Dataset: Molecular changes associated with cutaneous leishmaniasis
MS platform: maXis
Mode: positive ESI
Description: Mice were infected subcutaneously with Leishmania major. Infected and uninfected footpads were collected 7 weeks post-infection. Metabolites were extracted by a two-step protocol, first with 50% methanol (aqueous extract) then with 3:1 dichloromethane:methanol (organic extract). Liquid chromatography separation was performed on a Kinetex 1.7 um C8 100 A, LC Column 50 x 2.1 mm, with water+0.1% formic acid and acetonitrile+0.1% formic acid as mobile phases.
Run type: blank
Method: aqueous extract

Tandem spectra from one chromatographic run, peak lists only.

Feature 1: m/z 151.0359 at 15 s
146.029 17
132.104 9
128.984 8
128.019 40
126.938 12
125.020 4
123.016 29
120.038 6
118.035 5
110.009 23
106.996 10
106.006 8
105.962 11
105.070 5
105.003 26
104.958 5
100.026 25
98.941 7
96.988 9
88.011 6
87.995 19
86.993 100
84.960 4
82.014 25
80.931 5
78.994 4

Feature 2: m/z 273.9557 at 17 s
269.975 7
250.941 7
221.929 7
220.971 11
216.997 9
214.919 8
206.923 7
196.926 7
195.956 8
194.946 58
194.907 8
191.925 8
176.938 35
168.004 11
163.971 7
158.928 100
140.917 21
130.933 38
130.086 8
128.986 8
124.985 8
115.023 8
112.923 21
111.012 10
102.969 13
98.976 8
97.993 8
84.960 75

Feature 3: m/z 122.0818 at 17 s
107.009 14
106.031 31
104.893 10
104.069 13
98.012 12
96.047 36
95.007 29
93.044 52
86.005 56
83.061 21
80.050 100
80.007 17
79.057 14
78.035 25

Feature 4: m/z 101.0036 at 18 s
96.996 8
96.000 31
95.009 100
91.017 21
88.001 24
87.929 7
86.995 14
86.004 67
77.991 22
76.997 13

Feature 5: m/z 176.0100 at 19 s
146.007 5
125.011 13
118.000 5
117.003 6
116.006 37
107.001 6
104.014 16
97.995 4
95.009 100
86.004 49
76.999 16

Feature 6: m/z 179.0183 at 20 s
119.051 5
118.002 4
101.003 100
98.028 5
97.005 13
95.009 11
91.054 8
84.960 8

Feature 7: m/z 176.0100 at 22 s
125.010 12
118.002 5
117.006 5
116.004 25
107.987 4
107.001 5
104.016 12
100.994 4
95.009 100
91.055 4
86.005 54
76.998 11
74.932 5

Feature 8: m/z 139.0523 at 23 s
139.051 6
122.042 9
121.039 100
109.912 4
108.016 7
104.012 4
97.041 4
95.006 16
93.045 37
86.999 7
85.999 4
81.042 5
80.026 5
79.022 84

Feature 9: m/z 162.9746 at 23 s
162.973 4
147.085 6
134.977 12
102.970 6
98.036 6
87.933 7
85.058 12
85.031 6
84.960 100
84.044 9
79.021 40

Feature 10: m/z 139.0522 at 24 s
139.048 12
134.012 4
122.039 5
121.039 78
117.006 5
109.015 4
96.006 6
94.062 4
94.048 4
93.045 31
87.004 7
86.968 6
81.009 7
80.031 5
79.021 100
77.000 5

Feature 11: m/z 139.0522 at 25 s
121.039 46
106.014 4
95.060 8
94.066 4
93.045 29
86.000 5
79.021 100
76.998 9

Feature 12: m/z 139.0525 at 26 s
139.050 10
121.038 26
104.014 8
96.007 5
93.044 27
90.919 5
87.000 4
79.022 100
78.997 5

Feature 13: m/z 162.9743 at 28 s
124.068 9
118.998 7
116.966 11
111.019 14
111.005 8
96.044 11
85.059 38
85.024 11
84.959 100
84.047 13
81.017 9
79.020 60

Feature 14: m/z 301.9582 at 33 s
235.958 13
235.844 15
210.909 16
186.921 18
178.947 17
173.909 15
170.993 15
165.006 19
164.964 14
150.973 13
150.950 25
143.941 14
135.082 17
134.979 19
134.957 100
125.967 23
123.053 54
119.009 17
116.061 15
106.966 13
103.007 20
100.940 13
98.988 13
91.054 15
90.948 30
84.960 27
79.020 15
78.013 15

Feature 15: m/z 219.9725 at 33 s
179.913 12
165.138 11
155.972 23
152.965 30
151.930 6
151.007 12
150.949 9
135.939 4
134.957 100
133.103 12
128.059 12
122.988 8
120.942 11
120.914 14
107.952 12
100.942 12
90.945 8
84.958 12
79.020 51

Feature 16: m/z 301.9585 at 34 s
223.938 40
191.102 17
168.961 33
166.994 22
165.959 17
164.952 17
162.975 15
161.956 15
153.938 14
152.966 15
152.925 14
150.951 100
149.962 17
147.943 16
140.003 14
137.010 18
134.957 83
123.056 47
121.910 15
120.939 16
119.957 19
117.933 17
110.962 18
107.944 18
103.922 16
100.945 31
88.951 15
84.959 79

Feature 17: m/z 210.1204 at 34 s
201.047 10
169.018 8
167.992 7
132.101 12
130.996 7
125.071 7
121.038 9
120.990 5
114.068 19
109.977 6
102.969 7
93.905 5
90.903 8
86.097 100
84.958 14
81.070 8

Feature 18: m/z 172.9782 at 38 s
149.939 61
148.909 34
136.958 47
132.001 24
131.932 55
128.934 37
126.932 28
125.011 73
124.075 68
121.009 24
119.948 31
117.071 28
114.974 27
111.007 25
109.097 44
108.912 79
107.949 43
102.947 62
96.045 24
92.899 29
90.950 45
90.906 97
89.906 50
88.015 25
84.958 100
82.051 39
81.034 28
74.978 32

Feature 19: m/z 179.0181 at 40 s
168.952 16
168.030 13
162.977 13
160.072 11
152.966 22
150.947 10
141.969 16
135.105 16
134.957 62
125.015 15
123.054 15
120.941 19
116.056 16
114.916 11
108.962 13
104.992 18
102.969 10
102.004 12
101.005 100
95.008 15
91.053 35
89.008 16
87.000 16
86.006 13
83.083 31
81.068 12
79.021 34
76.998 16

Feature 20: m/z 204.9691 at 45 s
186.955 7
168.998 6
162.974 5
152.971 8
146.010 8
128.953 11
127.038 10
118.066 8
115.024 10
110.101 10
97.028 10
91.056 13
84.960 100

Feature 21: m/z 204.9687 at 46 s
191.142 11
184.972 8
180.983 12
170.062 13
160.952 7
134.960 11
125.986 12
125.965 12
113.956 10
102.968 9
95.060 13
85.964 8
84.959 100
81.072 14

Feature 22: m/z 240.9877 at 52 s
197.078 13
194.013 10
184.184 15
180.988 19
166.964 10
162.973 18
154.940 11
152.992 19
144.077 17
123.118 11
120.984 10
120.077 12
102.971 35
97.003 11
84.960 100
78.032 13

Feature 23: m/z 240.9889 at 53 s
223.939 12
194.984 10
180.984 39
180.133 12
177.910 8
162.969 10
152.991 11
145.899 13
136.904 11
134.977 10
120.082 29
102.973 22
93.070 13
87.926 12
84.960 100
81.072 19
79.023 12

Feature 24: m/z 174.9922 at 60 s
158.001 10
152.968 9
152.058 6
129.950 10
122.019 13
120.911 10
118.992 15
116.002 8
99.000 13
98.059 10
95.007 11
92.898 5
86.016 12
84.960 100

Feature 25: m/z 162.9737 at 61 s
152.987 11
136.953 13
136.932 5
120.081 11
116.970 21
108.960 12
108.043 13
105.069 10
103.096 11
101.057 10
90.950 13
84.959 100
84.044 12
83.046 10
79.023 27

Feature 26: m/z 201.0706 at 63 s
192.033 6
176.981 20
175.031 10
174.983 7
167.020 7
158.971 10
154.084 5
152.988 8
150.984 8
144.990 8
144.004 9
142.961 10
137.059 9
136.945 15
132.955 8
128.948 6
126.087 10
125.055 5
124.029 7
123.056 100
116.978 13
116.925 7
114.973 8
107.949 8
105.067 5
90.946 25
89.939 13
80.050 11

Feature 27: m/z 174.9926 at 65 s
169.035 11
150.975 11
139.163 13
137.011 11
136.956 11
135.006 11
131.035 15
130.998 16
116.061 12
114.998 8
105.042 19
102.972 11
102.013 16
95.010 17
84.960 100
78.994 17

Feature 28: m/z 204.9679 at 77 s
188.072 11
182.909 5
170.065 5
162.975 10
151.019 8
142.977 10
133.016 14
130.928 12
128.073 9
103.948 5
102.970 20
87.961 11
84.960 100

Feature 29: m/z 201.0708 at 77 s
181.021 7
158.963 5
155.975 10
152.986 12
146.962 7
145.940 11
137.961 8
136.962 9
135.951 10
132.957 5
128.952 15
128.925 4
125.971 7
123.055 100
119.960 7
117.938 5
116.977 6
115.953 6
113.965 4
112.961 7
108.055 9
96.041 4
90.948 21
80.048 15

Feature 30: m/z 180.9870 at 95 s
168.013 15
153.957 14
150.981 16
141.965 17
134.960 14
131.973 29
130.963 16
129.984 17
125.962 13
123.088 14
121.968 14
118.938 26
116.928 21
115.978 20
114.980 13
113.987 16
113.963 100
107.951 15
103.007 22
100.944 14
97.968 92
95.973 14
91.049 14
90.947 34
88.968 20
81.070 17
80.057 17
74.956 13

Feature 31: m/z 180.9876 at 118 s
158.903 11
154.050 13
153.956 11
137.093 10
136.954 24
131.973 31
131.090 13
128.994 9
128.933 10
127.936 11
125.963 24
123.081 8
123.054 24
121.098 11
120.914 11
116.939 14
113.966 100
111.972 16
109.079 13
108.053 11
102.958 11
97.968 80
95.974 14
92.949 12
90.947 19
89.944 20
88.955 17
84.960 42

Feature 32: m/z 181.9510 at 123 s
170.963 8
159.012 10
159.002 7
141.960 18
135.963 16
131.975 32
118.944 8
118.917 11
116.970 12
115.981 14
113.958 24
108.913 8
100.945 11
97.969 100
90.948 16
84.960 35
77.005 10

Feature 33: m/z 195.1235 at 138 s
195.120 14
180.034 5
176.940 6
169.017 5
165.008 16
154.125 5
137.057 8
135.046 100
120.079 4
110.066 6
107.050 62
105.044 5
89.056 6
80.059 7
79.055 13
77.005 6

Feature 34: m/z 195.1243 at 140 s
195.121 19
182.039 12
180.033 37
166.081 10
165.007 44
164.983 13
162.080 11
159.120 9
152.041 18
151.919 10
150.975 10
149.947 9
136.044 15
135.044 100
125.020 6
119.048 6
117.033 13
107.049 92
105.045 5
97.005 26

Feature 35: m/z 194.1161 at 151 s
194.115 100
192.088 25
191.868 7
189.995 8
180.038 28
176.984 8
165.014 16
162.051 13
151.093 45
150.091 45
138.066 25
136.049 13
135.047 18
134.063 34
132.082 20
131.066 5
122.057 9
109.084 27
108.077 22
107.067 14
107.049 26
103.052 11
95.047 11
91.054 8
82.061 14
81.073 9
79.054 14
78.046 14

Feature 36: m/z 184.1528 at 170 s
171.008 24
169.182 36
165.979 39
161.025 29
157.142 32
156.136 100
132.041 36
126.964 34
123.115 35
121.099 26
118.966 35
116.949 21
113.965 68
105.072 21
102.088 12
95.973 43
95.090 19
85.065 66
81.069 34
79.053 42
78.999 12
75.952 21

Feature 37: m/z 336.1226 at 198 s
336.119 100
334.237 27
317.209 7
269.186 8
264.128 8
262.205 11
252.977 8
242.906 8
221.150 7
216.986 10
209.861 8
209.051 6
195.109 7
184.941 9
181.167 7
180.886 8
169.098 6
164.037 7
163.076 11
154.120 8
146.107 7
139.982 11
139.075 9
128.001 7
123.078 8
123.054 7
122.034 8
105.071 15

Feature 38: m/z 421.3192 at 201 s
421.316 6
394.271 7
377.267 14
376.260 100
302.188 14
293.187 9
292.200 10
275.177 11
218.126 7
209.129 7
208.141 7
125.070 11

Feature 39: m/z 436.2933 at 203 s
394.273 4
377.264 15
376.260 100
302.186 19
293.198 5
292.202 17
275.178 6
218.128 8
209.128 12
208.145 7
125.071 8

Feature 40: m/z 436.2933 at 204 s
377.264 21
376.261 100
302.186 14
293.188 5
292.203 19
275.176 8
218.126 5
209.130 13
126.054 5
125.071 8

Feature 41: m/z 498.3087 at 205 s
378.272 4
377.266 18
376.262 100
303.186 6
302.187 19
293.196 10
292.204 22
275.176 12
218.125 11
209.127 11
208.147 5
126.054 8
125.071 9
123.056 56
107.087 5
80.049 8

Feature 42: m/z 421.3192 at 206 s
421.318 10
377.263 22
376.260 100
302.183 7
293.186 4
292.201 15
275.176 7
218.127 5
209.130 18
208.144 10
191.123 5
126.056 5

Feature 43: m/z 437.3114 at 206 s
378.267 7
377.263 19
376.261 100
302.185 18
293.191 7
292.203 12
275.174 11
260.148 4
219.114 6
218.128 8
209.129 18
208.146 9
191.113 6
125.072 12
124.087 6

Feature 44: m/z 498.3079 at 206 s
394.267 5
377.262 20
376.261 100
302.188 5
293.200 7
292.204 7
275.175 5
218.129 6
209.125 12
208.151 6
125.072 5
123.055 34
96.047 5
83.087 4

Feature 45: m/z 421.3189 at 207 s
394.274 4
377.259 24
376.260 100
303.190 5
302.184 14
293.181 4
292.203 17
275.176 9
210.127 5
209.129 10
208.147 10
134.073 4
125.069 5

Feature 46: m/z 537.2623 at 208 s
415.214 8
135.080 11
124.057 10
123.055 100
120.088 9
119.086 42
107.086 14
80.049 8

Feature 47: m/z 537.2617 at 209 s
415.208 8
123.055 100
120.087 6
119.085 41
107.086 25
91.054 7
80.050 8

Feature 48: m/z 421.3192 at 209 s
394.271 5
377.257 15
376.261 100
376.199 4
358.248 5
302.189 21
293.189 15
292.207 12
260.154 7
218.130 4
209.130 21
208.146 18
191.122 5
182.155 5
174.102 5
154.130 4
125.072 16
124.087 8
111.080 5
105.070 5

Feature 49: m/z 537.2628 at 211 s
135.080 14
124.058 7
123.056 100
120.087 7
119.085 48
107.085 21
80.049 10
79.053 7

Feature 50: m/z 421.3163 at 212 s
421.317 8
419.270 5
394.270 9
378.266 7
377.256 16
376.259 100
302.186 12
293.184 5
292.202 13
275.170 6
260.157 6
220.133 5
219.114 4
216.924 5
210.112 10
209.131 17
195.056 4
126.053 6
125.070 4
124.083 9
119.081 6
117.068 8

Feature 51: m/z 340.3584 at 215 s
340.354 100
338.114 6
295.279 6
259.032 7
240.234 9
211.161 7
200.203 10
198.077 7
191.886 8
187.213 6
186.222 11
184.203 6
172.121 6
171.111 6
156.884 6
156.084 9
140.110 8
133.067 19
121.102 7
116.980 6
113.982 8
105.070 6
99.078 9
92.057 8
91.052 13
88.050 10
84.091 8
81.070 6
